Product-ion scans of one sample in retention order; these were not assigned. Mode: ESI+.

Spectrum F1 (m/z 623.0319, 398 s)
peakList = [(183.149, 5), (273.132, 7), (289.943, 7), (331.954, 11), (351.962, 7), (393.969, 22), (413.975, 15), (415.971, 16), (455.986, 19), (457.982, 7), (475.990, 22), (477.988, 40), (478.990, 5), (540.004, 100), (541.008, 12), (558.015, 36), (559.019, 5), (623.031, 93)]

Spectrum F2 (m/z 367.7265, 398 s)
peakList = [(112.111, 5), (130.049, 5), (147.076, 37), (154.124, 100), (155.126, 14), (169.133, 14), (182.117, 74), (183.118, 10), (209.090, 5), (227.102, 15), (228.105, 5), (244.129, 35), (245.128, 5), (261.143, 5), (267.207, 41), (295.203, 59), (296.203, 10), (365.110, 5)]

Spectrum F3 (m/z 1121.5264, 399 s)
peakList = [(229.155, 4), (244.132, 4), (245.117, 2), (246.122, 2), (281.127, 2), (341.191, 2), (365.219, 3), (376.179, 3), (398.184, 3), (428.221, 3), (472.314, 2), (583.323, 3), (594.317, 8), (595.336, 4), (926.503, 3), (1104.503, 10), (1105.494, 4), (1121.526, 100)]

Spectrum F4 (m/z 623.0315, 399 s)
peakList = [(133.085, 5), (287.948, 5), (289.943, 6), (290.927, 5), (331.954, 13), (351.961, 10), (353.958, 6), (393.971, 21), (413.978, 14), (415.973, 14), (455.988, 18), (457.988, 6), (475.994, 24), (477.990, 38), (540.006, 99), (541.009, 10), (558.016, 39), (623.032, 100)]

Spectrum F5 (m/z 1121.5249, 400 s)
peakList = [(227.105, 3), (229.154, 4), (230.111, 6), (244.128, 3), (337.225, 3), (344.187, 7), (365.217, 9), (376.185, 4), (409.234, 4), (495.189, 3), (583.303, 3), (594.323, 9), (781.455, 3), (1104.457, 4), (1104.511, 4), (1105.498, 10), (1106.511, 4), (1121.526, 100)]

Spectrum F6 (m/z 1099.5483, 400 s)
peakList = [(155.080, 5), (183.149, 7), (184.156, 4), (230.113, 17), (244.129, 5), (337.223, 39), (359.161, 11), (365.222, 70), (366.223, 19), (440.250, 7), (506.225, 10), (577.299, 6), (594.323, 100), (595.332, 35), (596.332, 7), (660.305, 5), (828.416, 4), (870.429, 6)]

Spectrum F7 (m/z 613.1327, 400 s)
peakList = [(101.062, 13), (129.090, 16), (133.085, 100), (146.095, 24), (147.100, 30), (153.101, 13), (177.112, 99), (178.115, 15), (191.128, 17), (203.126, 15), (217.138, 20), (221.140, 23), (230.113, 26), (235.151, 14), (239.152, 17), (283.175, 15), (523.295, 14), (597.352, 14)]

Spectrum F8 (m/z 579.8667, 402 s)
peakList = [(103.075, 12), (132.103, 18), (133.087, 100), (146.090, 15), (147.104, 27), (173.094, 18), (173.119, 25), (177.112, 63), (180.107, 12), (186.122, 33), (191.127, 21), (199.094, 16), (208.118, 14), (221.140, 31), (229.158, 14), (239.149, 13), (244.131, 18), (553.332, 13)]

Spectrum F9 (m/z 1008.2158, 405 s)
peakList = [(176.037, 16), (245.113, 31), (247.071, 24), (264.099, 16), (274.090, 28), (292.101, 20), (347.139, 16), (375.135, 18), (383.223, 13), (472.147, 19), (473.139, 13), (490.161, 100), (491.169, 13), (575.247, 17), (583.318, 18), (603.246, 44), (604.250, 17), (716.326, 30)]

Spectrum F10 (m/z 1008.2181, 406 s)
peakList = [(176.038, 20), (229.154, 15), (245.113, 44), (247.076, 33), (264.098, 16), (274.093, 31), (292.100, 19), (344.185, 26), (357.121, 14), (375.134, 30), (490.157, 100), (491.163, 22), (575.252, 14), (583.327, 14), (603.245, 80), (604.247, 21), (716.324, 21), (1008.215, 54)]

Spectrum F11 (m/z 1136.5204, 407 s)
peakList = [(284.128, 19), (397.206, 42), (398.210, 10), (496.274, 19), (582.324, 9), (583.321, 11), (610.321, 24), (625.316, 12), (640.294, 12), (709.390, 24), (825.432, 65), (826.434, 21), (923.415, 73), (924.409, 39), (925.422, 14), (1038.542, 28), (1039.541, 12), (1136.526, 100)]

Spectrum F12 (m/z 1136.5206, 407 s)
peakList = [(284.125, 33), (397.210, 38), (496.278, 29), (497.230, 9), (527.218, 11), (610.320, 20), (611.323, 12), (625.314, 19), (640.292, 12), (709.390, 23), (825.433, 59), (826.436, 36), (923.416, 100), (924.418, 34), (925.412, 14), (1038.553, 17), (1039.556, 17), (1136.523, 88)]

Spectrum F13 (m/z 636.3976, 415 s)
peakList = [(133.086, 100), (147.100, 18), (173.117, 18), (175.096, 12), (177.113, 67), (191.127, 25), (195.112, 19), (199.097, 13), (205.144, 15), (213.112, 13), (221.139, 32), (229.154, 13), (233.129, 21), (239.151, 15), (261.161, 19), (537.319, 13), (567.339, 18), (625.380, 15)]

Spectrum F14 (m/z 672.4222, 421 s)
peakList = [(129.091, 15), (131.070, 15), (133.085, 100), (147.099, 26), (177.112, 91), (187.112, 15), (191.126, 33), (213.106, 12), (221.139, 23), (224.132, 12), (229.156, 15), (231.143, 13), (235.153, 14), (249.169, 17), (265.169, 12), (377.219, 12), (473.279, 30), (655.378, 12)]

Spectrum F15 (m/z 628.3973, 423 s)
peakList = [(101.059, 14), (129.090, 18), (131.088, 16), (133.085, 100), (147.103, 40), (151.084, 17), (173.113, 12), (175.114, 16), (177.112, 89), (183.150, 14), (191.126, 40), (199.092, 14), (202.120, 12), (205.144, 16), (211.141, 17), (221.139, 19), (235.152, 21), (244.130, 12)]

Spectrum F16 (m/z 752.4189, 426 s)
peakList = [(129.101, 55), (133.086, 55), (147.107, 26), (176.039, 29), (177.111, 50), (200.104, 42), (201.123, 88), (229.117, 49), (231.078, 100), (244.093, 49), (248.108, 36), (284.161, 32), (286.139, 27), (315.129, 31), (342.202, 24), (359.140, 35), (456.150, 38), (474.163, 77)]

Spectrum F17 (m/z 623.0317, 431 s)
peakList = [(133.086, 9), (289.943, 6), (331.952, 10), (349.964, 5), (351.958, 7), (371.965, 5), (393.970, 23), (395.965, 5), (413.977, 14), (415.971, 13), (455.989, 22), (457.982, 7), (475.993, 24), (477.989, 37), (540.005, 100), (541.007, 12), (558.016, 31), (623.032, 96)]

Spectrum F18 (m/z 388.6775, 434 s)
peakList = [(136.076, 64), (137.075, 8), (141.066, 17), (159.078, 26), (185.093, 10), (187.073, 8), (193.097, 6), (197.128, 83), (198.132, 9), (203.102, 100), (204.105, 12), (223.148, 4), (225.123, 21), (261.129, 4), (294.143, 10), (340.150, 25), (366.164, 7), (383.192, 7)]

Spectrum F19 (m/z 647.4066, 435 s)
peakList = [(101.063, 15), (131.090, 17), (133.087, 100), (147.102, 34), (173.097, 19), (173.117, 13), (177.111, 55), (178.113, 13), (180.105, 14), (191.127, 27), (193.110, 19), (199.094, 19), (205.150, 13), (213.112, 13), (229.153, 21), (235.155, 24), (360.188, 12), (567.326, 13)]

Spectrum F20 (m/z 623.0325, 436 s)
peakList = [(287.945, 5), (289.945, 6), (291.938, 5), (331.954, 11), (351.959, 10), (353.953, 5), (393.971, 17), (413.978, 16), (415.973, 15), (455.987, 17), (457.984, 8), (475.993, 24), (477.988, 41), (478.986, 5), (540.006, 100), (541.008, 12), (558.017, 32), (623.032, 98)]

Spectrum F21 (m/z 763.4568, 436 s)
peakList = [(129.100, 23), (133.086, 53), (177.112, 53), (191.128, 19), (204.134, 19), (217.125, 11), (242.148, 14), (245.117, 16), (284.140, 14), (302.152, 55), (305.184, 18), (330.148, 100), (331.150, 19), (443.230, 38), (444.233, 12), (465.265, 11), (511.353, 11), (709.352, 11)]

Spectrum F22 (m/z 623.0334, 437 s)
peakList = [(289.944, 8), (290.928, 5), (331.954, 11), (351.961, 9), (353.953, 4), (393.971, 27), (413.977, 17), (415.973, 16), (455.987, 20), (457.983, 8), (475.993, 25), (477.990, 39), (478.989, 5), (540.005, 100), (541.007, 10), (558.016, 32), (559.019, 5), (623.031, 93)]

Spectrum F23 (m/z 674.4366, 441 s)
peakList = [(103.075, 15), (129.091, 24), (133.088, 87), (147.100, 24), (158.095, 19), (173.116, 26), (177.112, 100), (191.127, 48), (195.121, 17), (205.141, 17), (221.137, 34), (229.156, 26), (235.152, 20), (363.195, 17), (435.259, 18), (473.271, 28), (474.278, 21), (479.273, 19)]

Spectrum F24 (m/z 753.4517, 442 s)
peakList = [(129.101, 12), (133.084, 9), (154.123, 19), (182.118, 18), (201.122, 13), (229.121, 9), (231.082, 25), (244.093, 9), (244.131, 11), (245.129, 10), (253.190, 11), (281.187, 17), (286.139, 15), (376.222, 17), (377.221, 9), (456.158, 9), (473.276, 100), (474.280, 33)]

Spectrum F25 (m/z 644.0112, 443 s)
peakList = [(101.063, 14), (103.077, 13), (129.094, 14), (132.101, 13), (133.086, 66), (134.090, 14), (147.102, 46), (173.122, 26), (177.112, 100), (191.130, 48), (199.096, 15), (205.143, 32), (213.111, 15), (221.137, 19), (229.159, 20), (279.177, 16), (297.196, 14), (333.177, 13)]

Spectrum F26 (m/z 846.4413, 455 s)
peakList = [(119.086, 53), (120.089, 6), (135.080, 22), (281.138, 15), (415.210, 51), (416.216, 8), (437.192, 100), (438.193, 4)]

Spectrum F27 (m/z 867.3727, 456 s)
peakList = [(437.193, 17), (453.167, 100), (454.170, 22), (455.169, 7)]

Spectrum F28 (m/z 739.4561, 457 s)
peakList = [(129.102, 16), (133.086, 30), (147.106, 17), (176.036, 27), (219.080, 23), (229.156, 14), (242.188, 11), (244.129, 11), (247.074, 93), (248.075, 12), (249.076, 10), (326.146, 26), (332.162, 61), (360.160, 47), (361.155, 11), (365.215, 14), (437.191, 100), (438.193, 33)]

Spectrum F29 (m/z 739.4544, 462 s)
peakList = [(129.103, 15), (147.112, 8), (157.134, 11), (176.038, 37), (218.151, 13), (219.079, 22), (242.187, 8), (247.075, 100), (248.080, 11), (296.159, 8), (314.156, 10), (332.166, 57), (353.219, 9), (360.159, 61), (361.163, 13), (365.216, 14), (385.241, 8), (478.303, 13)]

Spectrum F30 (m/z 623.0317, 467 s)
peakList = [(125.992, 5), (331.953, 11), (333.951, 4), (351.959, 10), (393.970, 21), (413.975, 12), (415.970, 14), (455.988, 16), (457.981, 6), (475.993, 20), (477.989, 38), (478.989, 5), (540.004, 100), (541.009, 10), (558.015, 33), (623.031, 93)]

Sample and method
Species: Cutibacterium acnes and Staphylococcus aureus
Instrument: maXis
Preparation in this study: XAD16 resin extracted with methanol, freeze-dried and resuspended; UPLC (Kinetex C18 50x2.1 mm) with maXis Q-TOF, ESI positive, MS/MS.
Treatment: coculture
Extract: methanol-water (4:1)
Strain: KPA171202 and JE2
Material: culture XAD16 extract
Method: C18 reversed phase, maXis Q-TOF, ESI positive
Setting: anaerobic
Medium: BHI with XAD16
Study: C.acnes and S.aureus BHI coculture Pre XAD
